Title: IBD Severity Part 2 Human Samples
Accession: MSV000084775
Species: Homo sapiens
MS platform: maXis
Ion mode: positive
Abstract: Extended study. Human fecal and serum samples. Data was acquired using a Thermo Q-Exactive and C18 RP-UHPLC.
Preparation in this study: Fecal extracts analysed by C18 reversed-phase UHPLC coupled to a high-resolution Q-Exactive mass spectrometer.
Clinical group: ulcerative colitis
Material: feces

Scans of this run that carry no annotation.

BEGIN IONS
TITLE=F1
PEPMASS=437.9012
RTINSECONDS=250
89.0603 8
133.0877 6
144.0792 5
166.0923 6
177.1148 6
188.1072 2
218.0996 3
221.1389 2
240.1161 2
437.9072 100
END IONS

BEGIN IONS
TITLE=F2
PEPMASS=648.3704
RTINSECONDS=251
89.0624 51
102.0720 11
124.0859 15
133.0908 100
155.1050 24
166.0961 14
177.1191 64
199.1346 14
221.1485 23
645.3863 11
END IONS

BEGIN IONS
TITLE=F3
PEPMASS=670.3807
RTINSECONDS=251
89.0623 49
133.0908 100
144.0828 55
166.0969 62
177.1198 45
188.1110 73
210.1248 55
667.3973 81
667.9161 71
668.4268 60
END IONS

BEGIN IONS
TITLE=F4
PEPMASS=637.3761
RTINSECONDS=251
89.0630 44
133.0908 100
144.0820 54
166.0967 55
177.1195 37
188.1103 46
210.1249 16
221.1485 17
232.1397 15
254.1527 17
END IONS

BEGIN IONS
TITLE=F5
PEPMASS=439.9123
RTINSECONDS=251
89.0626 77
102.0713 34
124.0854 29
133.0907 100
144.0825 24
146.0985 17
177.1195 45
221.1459 14
437.9174 39
438.2522 36
END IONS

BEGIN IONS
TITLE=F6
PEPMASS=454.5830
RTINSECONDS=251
89.0628 7
133.0912 13
144.0826 9
166.0961 5
177.1194 10
188.1106 6
437.9187 5
452.9293 100
END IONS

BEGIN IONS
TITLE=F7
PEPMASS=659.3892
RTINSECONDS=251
89.0623 53
133.0910 100
144.0825 50
166.0966 69
177.1190 59
188.1110 56
210.1252 35
221.1477 25
232.1393 21
254.1528 14
END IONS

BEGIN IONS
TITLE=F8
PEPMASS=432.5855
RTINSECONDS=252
73.0311 27
80.0568 32
87.0469 11
89.0628 92
102.0714 45
124.0861 31
133.0906 100
144.0819 9
146.0987 7
177.1194 32
END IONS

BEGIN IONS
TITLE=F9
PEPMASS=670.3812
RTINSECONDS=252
89.0622 57
133.0900 100
144.0812 46
166.0955 48
177.1179 53
188.1088 37
210.1238 31
221.1467 23
667.3899 47
667.9117 44
END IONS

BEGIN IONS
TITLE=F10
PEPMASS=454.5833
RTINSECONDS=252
89.0615 42
102.0708 12
124.0838 10
133.0901 54
144.0816 35
166.0953 14
177.1181 24
188.1095 7
221.1467 8
452.9252 100
END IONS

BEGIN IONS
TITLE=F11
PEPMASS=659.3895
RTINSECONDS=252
89.0615 43
133.0902 100
144.0813 46
166.0950 73
177.1186 52
188.1096 50
210.1243 43
221.1456 30
232.1377 25
254.1507 14
END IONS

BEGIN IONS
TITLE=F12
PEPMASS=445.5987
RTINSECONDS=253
73.0302 27
80.0566 27
89.0623 83
102.0705 53
111.0767 13
124.0844 39
133.0901 100
144.0815 22
177.1180 39
430.3465 11
END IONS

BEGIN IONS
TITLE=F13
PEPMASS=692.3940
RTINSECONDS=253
133.0872 4
144.0776 2
166.0911 4
177.1140 3
188.1048 3
210.1184 3
689.3910 3
689.9117 4
690.4191 3
692.3977 100
END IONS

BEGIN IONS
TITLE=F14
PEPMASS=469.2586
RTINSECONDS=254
89.0597 5
133.0865 5
144.0773 4
166.0916 3
177.1134 4
188.1052 2
210.1206 2
467.2558 45
469.2613 100
END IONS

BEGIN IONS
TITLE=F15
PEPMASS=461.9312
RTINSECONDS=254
89.0601 59
102.0684 13
124.0819 13
133.0863 100
144.0784 45
166.0912 35
177.1135 46
188.1037 19
210.1196 10
221.1419 16
END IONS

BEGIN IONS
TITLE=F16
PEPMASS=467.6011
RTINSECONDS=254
89.0601 73
102.0683 16
124.0812 25
133.0866 100
144.0780 46
166.0921 30
177.1137 69
188.1058 27
221.1402 19
345.1476 15
END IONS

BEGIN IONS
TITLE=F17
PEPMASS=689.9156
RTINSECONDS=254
89.0600 53
133.0866 100
144.0784 32
166.0917 32
177.1135 68
188.1050 23
199.1283 17
210.1179 22
221.1405 32
689.9144 42
END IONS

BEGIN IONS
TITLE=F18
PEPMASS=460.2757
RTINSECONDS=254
73.0282 15
80.0544 19
89.0599 76
102.0677 39
124.0814 41
133.0864 100
144.0780 40
166.0914 30
177.1140 60
188.1043 15
END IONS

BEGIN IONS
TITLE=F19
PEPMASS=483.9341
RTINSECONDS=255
89.0585 4
133.0843 5
144.0759 3
166.0891 2
177.1110 3
188.1030 2
481.9240 35
482.2587 26
483.9298 100
END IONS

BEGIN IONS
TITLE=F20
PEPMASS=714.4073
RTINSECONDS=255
89.0587 2
133.0844 5
144.0759 3
166.0892 4
177.1110 3
188.1017 4
711.3944 3
711.9186 7
712.4260 5
714.4008 100
END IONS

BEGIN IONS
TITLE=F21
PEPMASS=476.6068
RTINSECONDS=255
89.0586 60
133.0846 100
137.0626 15
144.0758 65
166.0891 47
177.1106 53
188.1015 37
210.1151 17
221.1365 24
232.1272 13
END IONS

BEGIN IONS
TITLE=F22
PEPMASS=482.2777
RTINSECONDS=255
89.0582 58
102.0667 17
133.0847 100
144.0760 79
166.0892 48
177.1114 46
188.1026 42
210.1147 20
221.1379 23
232.1293 10
END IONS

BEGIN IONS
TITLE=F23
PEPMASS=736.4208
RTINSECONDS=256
133.0848 4
144.0759 2
166.0884 3
177.1112 3
188.1024 4
210.1145 3
733.4031 3
733.9327 8
734.4331 6
736.4143 100
END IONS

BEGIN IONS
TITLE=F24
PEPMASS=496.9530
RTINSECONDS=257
89.0586 77
133.0846 100
144.0759 70
166.0888 74
177.1114 77
188.1018 37
210.1151 22
221.1377 19
232.1299 23
284.1289 23
END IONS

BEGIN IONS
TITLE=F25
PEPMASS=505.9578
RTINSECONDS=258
89.0586 75
133.0848 100
137.0621 12
144.0759 98
166.0889 77
177.1108 72
188.1024 60
210.1156 33
221.1379 24
232.1279 25
END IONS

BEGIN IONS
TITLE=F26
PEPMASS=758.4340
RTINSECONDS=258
89.0589 3
133.0846 6
166.0884 4
177.1116 4
188.1037 3
232.1280 3
755.4171 3
755.9486 11
756.4472 7
758.4273 100
END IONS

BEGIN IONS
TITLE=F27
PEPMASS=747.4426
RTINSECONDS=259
89.0581 49
133.0849 100
144.0758 47
166.0895 70
177.1107 76
188.1028 64
210.1158 38
221.1367 37
232.1287 29
254.1435 25
END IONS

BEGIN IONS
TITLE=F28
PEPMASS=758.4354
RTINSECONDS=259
89.0581 12
133.0847 30
144.0766 5
155.0980 4
177.1114 21
199.1248 8
221.1377 10
755.9452 12
756.4517 8
758.4272 100
END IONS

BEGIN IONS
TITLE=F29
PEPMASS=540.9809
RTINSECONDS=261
89.0587 59
133.0846 100
144.0758 84
166.0888 95
177.1113 75
188.1020 68
210.1154 45
221.1373 28
232.1285 35
254.1404 32
END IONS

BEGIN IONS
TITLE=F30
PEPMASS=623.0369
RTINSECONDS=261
393.9686 13
413.9764 9
415.9730 8
455.9884 17
475.9919 17
477.9900 27
540.0059 81
541.0045 7
558.0155 25
623.0310 100
END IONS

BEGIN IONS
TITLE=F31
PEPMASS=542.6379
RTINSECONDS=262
89.0588 8
124.0796 3
133.0847 12
144.0761 6
166.0886 5
177.1114 7
188.1019 4
540.6268 18
540.9608 14
542.6324 100
END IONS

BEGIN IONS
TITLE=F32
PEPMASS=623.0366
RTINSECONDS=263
393.9702 12
413.9732 6
415.9694 7
455.9877 13
475.9942 14
477.9878 22
540.0061 81
541.0096 8
558.0179 25
623.0325 100
END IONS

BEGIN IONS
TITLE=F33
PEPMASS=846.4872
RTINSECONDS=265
89.0590 5
133.0858 12
177.1110 10
188.1013 3
221.1389 5
254.1422 5
265.1646 4
844.0000 20
844.5044 19
846.4818 100
END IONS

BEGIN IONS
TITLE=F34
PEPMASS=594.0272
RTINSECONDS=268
89.0580 42
102.0656 29
124.0786 29
133.0839 100
144.0748 12
146.0919 18
155.0967 24
177.1101 59
199.1223 12
221.1359 16
END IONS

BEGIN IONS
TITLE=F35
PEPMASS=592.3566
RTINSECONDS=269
80.0528 11
87.0426 9
89.0580 45
102.0658 28
124.0786 32
133.0840 100
146.0914 16
155.0965 18
177.1099 49
221.1352 14
END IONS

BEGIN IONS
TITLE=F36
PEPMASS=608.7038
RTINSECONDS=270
89.0561 50
102.0635 27
124.0760 33
133.0811 100
146.0886 18
155.0938 26
166.0844 13
177.1063 60
199.1191 11
221.1317 20
END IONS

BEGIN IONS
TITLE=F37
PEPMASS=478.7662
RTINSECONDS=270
89.0558 70
102.0642 30
124.0767 19
133.0809 100
144.0717 47
146.0885 19
166.0847 43
177.1068 56
188.0965 20
477.2421 59
END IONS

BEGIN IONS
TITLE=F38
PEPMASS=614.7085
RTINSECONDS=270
89.0562 53
102.0636 14
124.0763 26
133.0811 100
144.0717 38
166.0847 32
177.1064 54
188.0968 24
210.1099 16
221.1318 26
END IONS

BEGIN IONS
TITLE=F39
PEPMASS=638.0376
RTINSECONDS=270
89.0560 55
133.0811 100
144.0719 48
166.0840 61
177.1064 60
188.0968 47
210.1095 30
221.1310 26
232.1221 27
254.1341 20
END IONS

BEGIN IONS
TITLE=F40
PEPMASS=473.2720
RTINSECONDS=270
73.0254 15
80.0508 18
89.0563 68
102.0638 32
124.0758 30
133.0813 100
144.0714 36
166.0853 24
177.1061 46
221.1317 15
END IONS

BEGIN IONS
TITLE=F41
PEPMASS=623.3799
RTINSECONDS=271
89.0546 42
102.0621 24
124.0735 31
133.0787 100
146.0858 18
155.0909 24
166.0808 10
177.1029 59
199.1149 12
221.1277 20
END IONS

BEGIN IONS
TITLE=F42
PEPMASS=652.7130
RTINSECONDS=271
89.0544 48
133.0787 100
144.0695 41
166.0813 50
177.1031 67
188.0934 42
210.1056 30
221.1264 26
232.1175 24
254.1301 17
END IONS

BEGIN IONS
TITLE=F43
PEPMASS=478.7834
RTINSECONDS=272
73.0242 22
80.0498 26
87.0385 12
89.0546 81
102.0616 52
124.0741 33
133.0785 100
144.0687 10
146.0863 15
177.1026 32
END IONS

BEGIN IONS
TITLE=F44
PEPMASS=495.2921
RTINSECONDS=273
80.0502 18
89.0546 72
102.0619 37
124.0739 31
133.0789 100
144.0695 30
146.0863 16
166.0817 22
177.1032 52
188.0934 19
END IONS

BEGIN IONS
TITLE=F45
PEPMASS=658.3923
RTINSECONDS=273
89.0546 43
124.0740 16
133.0787 100
144.0691 32
166.0811 38
177.1031 53
188.0939 34
210.1054 16
221.1275 26
232.1175 15
END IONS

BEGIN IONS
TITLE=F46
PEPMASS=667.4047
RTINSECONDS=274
89.0561 41
102.0635 20
124.0763 28
133.0811 100
146.0888 20
155.0940 25
166.0841 12
177.1060 63
199.1192 17
221.1315 26
END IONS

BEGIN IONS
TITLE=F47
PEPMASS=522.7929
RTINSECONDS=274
89.0560 65
102.0638 22
124.0760 23
133.0810 100
144.0717 60
166.0849 43
177.1063 65
188.0971 34
232.1226 19
521.2685 85
END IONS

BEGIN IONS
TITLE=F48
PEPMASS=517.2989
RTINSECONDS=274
89.0561 65
102.0636 27
124.0761 31
133.0810 100
144.0719 38
166.0845 37
177.1062 58
188.0967 22
210.1095 16
221.1305 19
END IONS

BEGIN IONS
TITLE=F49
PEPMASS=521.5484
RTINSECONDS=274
89.0560 72
102.0637 26
124.0761 29
133.0810 100
144.0717 47
146.0885 16
166.0842 48
177.1064 57
188.0970 27
221.1307 22
END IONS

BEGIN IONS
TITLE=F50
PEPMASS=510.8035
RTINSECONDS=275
73.0255 16
80.0513 18
89.0563 66
102.0636 38
124.0763 40
133.0811 100
146.0888 17
155.0932 15
166.0843 15
177.1061 44
END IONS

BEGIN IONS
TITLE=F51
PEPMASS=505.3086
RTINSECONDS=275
73.0252 14
80.0511 20
89.0561 73
102.0639 34
124.0762 41
133.0811 100
144.0716 33
146.0885 15
166.0846 21
177.1056 50
END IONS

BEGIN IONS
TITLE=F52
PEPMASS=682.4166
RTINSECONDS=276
89.0574 43
102.0648 21
124.0776 28
133.0830 100
146.0903 16
155.0962 25
177.1087 69
188.1004 14
199.1212 20
221.1336 27
END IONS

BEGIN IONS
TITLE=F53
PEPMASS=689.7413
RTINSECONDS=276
89.0577 47
102.0657 17
124.0782 19
133.0833 100
144.0745 35
166.0868 39
177.1085 60
188.0996 32
210.1127 26
221.1348 29
END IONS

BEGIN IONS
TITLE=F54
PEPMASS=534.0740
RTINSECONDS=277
73.0269 13
80.0528 14
89.0579 60
102.0656 38
124.0785 38
133.0836 100
144.0746 15
146.0916 19
155.0965 15
177.1098 49
END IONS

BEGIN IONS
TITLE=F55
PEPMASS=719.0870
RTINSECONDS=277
89.0578 57
133.0840 100
144.0744 33
166.0879 47
177.1092 68
188.1008 49
210.1138 28
221.1358 34
232.1264 19
254.1395 20
END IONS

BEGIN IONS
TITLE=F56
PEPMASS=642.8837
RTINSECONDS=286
89.0624 51
102.0708 26
124.0851 35
133.0907 100
146.0992 25
155.1048 24
166.0963 11
177.1188 60
199.1332 12
221.1471 21
END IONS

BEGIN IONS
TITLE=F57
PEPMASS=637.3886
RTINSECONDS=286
89.0625 52
102.0706 29
124.0854 34
133.0906 100
144.0825 24
146.0997 22
155.1050 24
166.0962 22
177.1189 58
188.1098 23
END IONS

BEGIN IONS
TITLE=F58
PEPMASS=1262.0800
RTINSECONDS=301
133.0771 63
177.1034 23
221.1260 23
265.1551 25
309.1730 31
353.1977 24
397.2235 21
1259.6676 31
1260.0153 77
1260.3468 100
END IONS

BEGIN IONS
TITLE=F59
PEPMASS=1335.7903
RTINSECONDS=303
133.0771 38
177.1002 23
265.1542 20
309.1758 23
441.2489 23
661.8711 22
1332.0671 22
1333.3727 56
1333.7156 100
1334.0490 79
END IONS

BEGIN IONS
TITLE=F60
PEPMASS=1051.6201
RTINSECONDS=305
89.0552 33
117.0845 38
133.0791 100
177.1037 85
190.1115 27
210.1029 23
221.1290 55
265.1513 37
309.1789 26
441.2489 31
END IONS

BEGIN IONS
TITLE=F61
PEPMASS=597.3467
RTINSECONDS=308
80.0531 18
89.0578 63
102.0655 45
124.0785 50
133.0836 100
144.0742 27
146.0911 33
166.0873 33
177.1095 64
221.1350 21
END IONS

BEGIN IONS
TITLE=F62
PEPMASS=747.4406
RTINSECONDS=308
89.0578 48
102.0656 22
124.0784 28
133.0835 100
146.0915 22
155.0971 21
166.0878 27
177.1098 79
188.1012 22
221.1362 28
END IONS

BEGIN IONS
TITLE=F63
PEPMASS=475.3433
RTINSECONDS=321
80.9453 6
180.1031 6
215.1763 7
395.2249 16
413.2360 61
414.2340 15
431.2461 27
449.2554 20
467.2705 6
475.3386 100
END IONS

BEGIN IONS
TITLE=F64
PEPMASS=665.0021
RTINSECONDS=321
89.0588 53
102.0665 36
124.0794 56
133.0846 100
144.0762 28
146.0930 34
166.0880 21
168.1060 21
177.1104 72
221.1371 23
END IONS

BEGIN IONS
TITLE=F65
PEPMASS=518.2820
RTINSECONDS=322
395.2251 21
413.2359 49
414.2350 12
431.2465 91
432.2479 31
449.2569 70
450.2593 17
467.2675 100
468.2705 21
469.2715 9
END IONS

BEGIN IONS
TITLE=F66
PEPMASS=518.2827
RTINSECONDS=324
395.2249 26
396.2348 9
413.2364 53
414.2411 16
431.2469 95
432.2492 26
449.2586 72
450.2612 32
467.2679 100
468.2732 29
END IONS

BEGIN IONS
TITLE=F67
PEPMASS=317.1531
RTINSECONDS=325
124.0739 8
138.0898 8
180.1001 100
181.1038 10
204.0286 8
206.0469 24
222.0421 7
224.0575 16
240.0535 11
242.0683 21
END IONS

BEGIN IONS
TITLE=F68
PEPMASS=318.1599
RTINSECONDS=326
121.0891 7
137.0567 18
138.0919 12
180.1017 100
181.1026 14
204.0315 9
206.0504 15
224.0612 26
242.0726 14
245.2280 7
END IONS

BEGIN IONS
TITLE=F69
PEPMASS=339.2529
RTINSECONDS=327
168.1018 9
171.1124 7
180.1015 100
181.1058 8
206.0465 31
222.0412 9
242.0688 11
243.0791 7
331.1336 10
339.2519 9
END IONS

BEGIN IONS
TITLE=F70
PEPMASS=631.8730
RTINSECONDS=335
89.0595 23
102.0666 16
124.0788 36
133.0846 100
146.0922 26
166.0890 30
168.1075 17
177.1098 63
188.0997 19
221.1366 17
END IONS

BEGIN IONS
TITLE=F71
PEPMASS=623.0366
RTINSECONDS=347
331.9550 8
393.9671 12
413.9778 11
415.9742 9
455.9862 14
475.9969 20
477.9890 38
540.0056 91
558.0178 25
623.0306 100
END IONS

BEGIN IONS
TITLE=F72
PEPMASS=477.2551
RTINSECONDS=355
395.2234 16
396.2295 4
413.2384 24
414.2386 10
431.2459 80
432.2518 18
433.2497 5
449.2574 100
450.2593 34
467.2695 21
END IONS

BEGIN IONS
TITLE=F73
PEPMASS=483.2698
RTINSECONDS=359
88.0383 8
154.0546 5
299.2558 15
413.2330 7
431.2543 8
435.2334 5
437.2633 100
438.2699 19
449.2567 6
471.2630 5
END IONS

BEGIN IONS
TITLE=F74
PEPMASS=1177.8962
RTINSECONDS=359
357.2784 68
358.2816 17
375.2894 36
376.2928 8
393.3000 7
767.5814 10
768.5862 5
785.5934 100
786.5973 52
787.5994 14
END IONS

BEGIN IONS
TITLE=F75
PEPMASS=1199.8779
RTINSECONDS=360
415.2818 70
416.2857 17
433.2921 10
608.4183 3
807.5757 100
808.5788 51
809.5823 15
END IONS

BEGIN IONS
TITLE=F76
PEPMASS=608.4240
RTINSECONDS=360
339.2688 5
357.2785 100
358.2821 23
412.2726 11
421.2766 6
421.7803 5
431.2462 4
449.2548 8
599.4144 4
608.4208 13
END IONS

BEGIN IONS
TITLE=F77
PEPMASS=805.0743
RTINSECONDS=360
357.2786 4
413.2663 4
415.2819 100
416.2848 21
433.2919 16
434.2954 3
608.4197 26
608.9216 19
609.4246 8
END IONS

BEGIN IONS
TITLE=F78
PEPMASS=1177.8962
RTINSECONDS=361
357.2784 77
358.2818 22
375.2894 39
376.2921 10
393.2991 7
767.5838 9
768.5853 4
785.5927 100
786.5957 51
787.6000 15
END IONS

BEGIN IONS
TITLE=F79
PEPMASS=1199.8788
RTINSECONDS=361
413.2652 8
415.2818 81
416.2855 22
433.2936 13
434.2961 4
807.5753 100
808.5785 50
809.5812 15
END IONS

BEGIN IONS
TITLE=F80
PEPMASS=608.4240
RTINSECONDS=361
133.0831 5
357.2787 100
358.2816 33
403.2641 5
412.2682 10
412.7747 6
431.2471 6
449.2547 9
467.2733 6
608.4196 9
END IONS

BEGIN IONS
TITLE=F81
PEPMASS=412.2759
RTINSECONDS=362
135.1163 7
161.1303 5
175.1479 7
215.1783 6
221.1529 5
229.1932 5
247.1688 10
339.2669 8
357.2777 100
358.2803 23
END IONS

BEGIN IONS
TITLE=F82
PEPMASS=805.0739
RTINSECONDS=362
413.2650 13
414.2680 4
415.2817 100
416.2852 19
433.2925 13
608.4186 11
608.9212 9
609.4197 5
END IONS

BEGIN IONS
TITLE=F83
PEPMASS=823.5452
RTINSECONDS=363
357.2760 13
383.3255 9
435.7631 9
437.2603 9
449.2501 12
467.2662 23
627.3958 20
627.8906 15
821.5234 15
823.5377 100
END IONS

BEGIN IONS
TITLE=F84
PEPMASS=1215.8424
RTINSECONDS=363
785.5894 4
821.5251 10
822.5299 8
823.5407 100
824.5427 51
825.5530 12
827.5417 7
829.5639 5
END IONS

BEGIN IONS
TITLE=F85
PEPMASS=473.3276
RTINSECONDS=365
121.0991 6
185.1345 6
187.1497 6
415.2776 5
431.2485 11
449.2586 9
467.2752 5
471.3080 5
471.3444 5
473.3234 100
END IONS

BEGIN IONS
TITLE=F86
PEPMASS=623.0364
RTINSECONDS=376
393.9707 9
413.9759 7
415.9697 11
455.9871 12
475.9932 13
477.9892 29
540.0058 73
541.0096 7
558.0181 23
623.0315 100
END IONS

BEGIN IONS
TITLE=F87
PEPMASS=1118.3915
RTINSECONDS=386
80.9484 6
497.3635 17
498.3633 4
498.3954 7
644.0111 100
645.0139 26
646.0057 4
END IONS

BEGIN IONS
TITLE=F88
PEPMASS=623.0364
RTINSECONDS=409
393.9712 17
413.9783 9
415.9716 9
455.9891 12
475.9922 16
477.9886 28
540.0056 96
541.0092 11
558.0192 24
623.0325 100
END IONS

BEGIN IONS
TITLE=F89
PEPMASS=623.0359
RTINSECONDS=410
331.9520 8
393.9693 15
415.9730 11
455.9848 14
475.9942 16
477.9884 30
540.0060 79
541.0062 13
558.0189 23
623.0321 100
END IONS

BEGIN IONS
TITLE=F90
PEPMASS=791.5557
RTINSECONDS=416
359.2955 6
397.2437 6
415.2529 23
416.2554 4
433.2634 48
434.2661 14
451.2733 100
452.2755 24
453.2866 5
791.5507 77
END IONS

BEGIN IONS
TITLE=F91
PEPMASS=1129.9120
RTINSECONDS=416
341.2830 8
359.2935 100
360.2979 25
361.3000 3
735.5927 5
736.5991 3
753.6030 11
754.6089 6
END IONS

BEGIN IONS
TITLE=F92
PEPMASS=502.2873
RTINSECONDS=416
397.2407 26
398.2444 5
415.2508 53
416.2556 17
433.2617 67
434.2655 20
451.2727 100
452.2756 32
453.2776 7
499.3374 7
END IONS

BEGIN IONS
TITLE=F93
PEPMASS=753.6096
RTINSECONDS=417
149.1313 10
163.1470 7
195.1364 8
209.1534 7
249.1855 8
263.2014 7
323.2729 12
341.2829 17
359.2943 100
360.2971 28
END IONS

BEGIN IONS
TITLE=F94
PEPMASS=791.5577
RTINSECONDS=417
359.2957 5
415.2521 35
416.2523 10
433.2628 46
434.2673 16
435.2579 4
451.2734 100
452.2773 30
453.2758 3
791.5513 77
END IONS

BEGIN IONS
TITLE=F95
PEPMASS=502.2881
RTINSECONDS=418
397.2393 30
398.2435 7
415.2520 48
416.2539 17
433.2611 71
434.2668 24
451.2724 100
452.2755 27
453.2806 6
500.3394 4
END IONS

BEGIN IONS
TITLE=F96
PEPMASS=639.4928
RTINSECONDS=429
321.2088 11
339.2205 72
340.2244 15
357.2304 100
358.2347 21
375.2409 52
376.2442 9
639.4875 18
END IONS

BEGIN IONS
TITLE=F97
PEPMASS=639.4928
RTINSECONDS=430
321.2094 14
339.2205 71
340.2245 12
357.2304 100
358.2339 19
375.2412 45
376.2436 10
639.4861 20
END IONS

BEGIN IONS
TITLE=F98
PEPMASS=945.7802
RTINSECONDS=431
345.2369 100
346.2402 19
639.4930 5
640.4901 15
641.4939 20
642.4940 6
643.4863 8
644.4855 4
645.4998 3
END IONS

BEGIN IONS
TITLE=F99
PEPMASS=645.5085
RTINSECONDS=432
343.2167 3
345.2378 99
346.2695 100
347.2747 20
348.2739 4
361.2225 4
END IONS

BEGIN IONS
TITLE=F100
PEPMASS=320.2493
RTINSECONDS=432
69.0706 63
81.0691 74
83.0846 55
95.0848 100
107.0850 93
121.0995 93
135.1125 65
149.1310 51
153.1272 52
163.1460 61
END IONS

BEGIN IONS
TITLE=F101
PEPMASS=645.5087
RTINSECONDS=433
343.2096 5
345.2350 100
346.2710 40
347.2737 8
348.2724 5
361.2215 10
362.2292 5
369.2053 5
379.2289 6
643.4743 5
END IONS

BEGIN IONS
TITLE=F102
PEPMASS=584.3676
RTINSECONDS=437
543.3336 19
544.3377 10
561.3459 100
562.3474 31
563.3499 7
579.3569 45
580.3570 14
581.3600 6
END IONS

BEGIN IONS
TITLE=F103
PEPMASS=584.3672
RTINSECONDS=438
317.2125 3
543.3381 28
544.3401 7
561.3460 100
562.3484 38
563.3507 5
579.3579 34
580.3624 14
END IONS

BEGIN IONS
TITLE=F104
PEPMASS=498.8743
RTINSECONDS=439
203.1777 27
364.3088 26
424.3693 27
441.3797 70
487.3616 100
487.8689 61
496.3742 33
496.8642 60
497.3152 96
497.3711 85
END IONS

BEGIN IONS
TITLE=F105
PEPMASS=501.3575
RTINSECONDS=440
95.0857 5
163.0276 6
203.1721 5
217.1940 5
295.2686 10
373.2319 8
406.2433 5
423.3622 7
447.2483 7
501.3546 100
END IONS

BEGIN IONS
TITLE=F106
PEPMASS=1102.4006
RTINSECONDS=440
481.3660 24
482.3640 13
484.3748 5
644.0103 100
645.0175 27
END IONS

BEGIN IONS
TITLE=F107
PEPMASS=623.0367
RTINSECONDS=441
321.2390 82
322.2425 26
393.9702 13
415.9759 13
455.9868 13
475.9930 14
477.9884 28
540.0070 68
558.0154 22
623.0327 100
END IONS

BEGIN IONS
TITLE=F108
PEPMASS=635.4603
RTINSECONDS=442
251.0876 9
337.2053 45
338.2141 7
339.2482 7
343.2226 8
355.2138 100
356.2125 14
373.2242 73
374.2287 15
633.4198 42
END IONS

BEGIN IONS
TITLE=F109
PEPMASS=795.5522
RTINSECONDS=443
355.2133 8
498.2180 5
501.2883 5
521.2809 5
795.5413 100
END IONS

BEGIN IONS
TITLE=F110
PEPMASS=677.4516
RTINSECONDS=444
166.0916 5
245.0022 4
343.2170 15
673.7596 4
677.4437 100
END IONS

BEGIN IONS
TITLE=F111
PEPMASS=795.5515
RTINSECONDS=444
658.4339 5
795.5492 100
END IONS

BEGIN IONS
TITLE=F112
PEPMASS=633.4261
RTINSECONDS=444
81.0294 5
166.0858 6
337.2035 8
355.2114 14
356.2405 5
463.2170 5
630.4030 6
631.4551 5
633.4168 100
END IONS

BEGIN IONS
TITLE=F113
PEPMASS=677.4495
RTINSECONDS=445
262.9182 4
333.0694 4
419.2544 4
659.4081 4
677.4459 100
END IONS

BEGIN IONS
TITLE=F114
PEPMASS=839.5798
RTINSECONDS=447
112.1207 5
839.5704 100
END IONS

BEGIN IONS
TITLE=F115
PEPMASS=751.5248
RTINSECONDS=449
115.0726 3
133.0837 3
251.1292 3
467.3478 7
590.4069 3
592.4355 6
593.4381 4
608.4282 6
751.5195 100
END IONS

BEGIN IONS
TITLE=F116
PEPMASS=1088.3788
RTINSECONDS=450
467.3503 52
468.3503 20
632.2343 5
643.9509 8
644.0108 100
645.0126 9
646.0199 7
END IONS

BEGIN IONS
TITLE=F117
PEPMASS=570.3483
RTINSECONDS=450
332.1975 4
529.3211 22
530.3207 15
547.3311 100
548.3346 51
549.3318 9
565.3395 25
566.3517 5
567.3572 6
568.0278 6
END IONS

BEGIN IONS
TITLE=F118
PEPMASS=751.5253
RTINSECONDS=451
166.0892 5
305.2433 5
306.2495 6
307.2641 7
309.2429 5
467.3488 9
468.3615 4
519.3494 4
592.4402 4
751.5172 100
END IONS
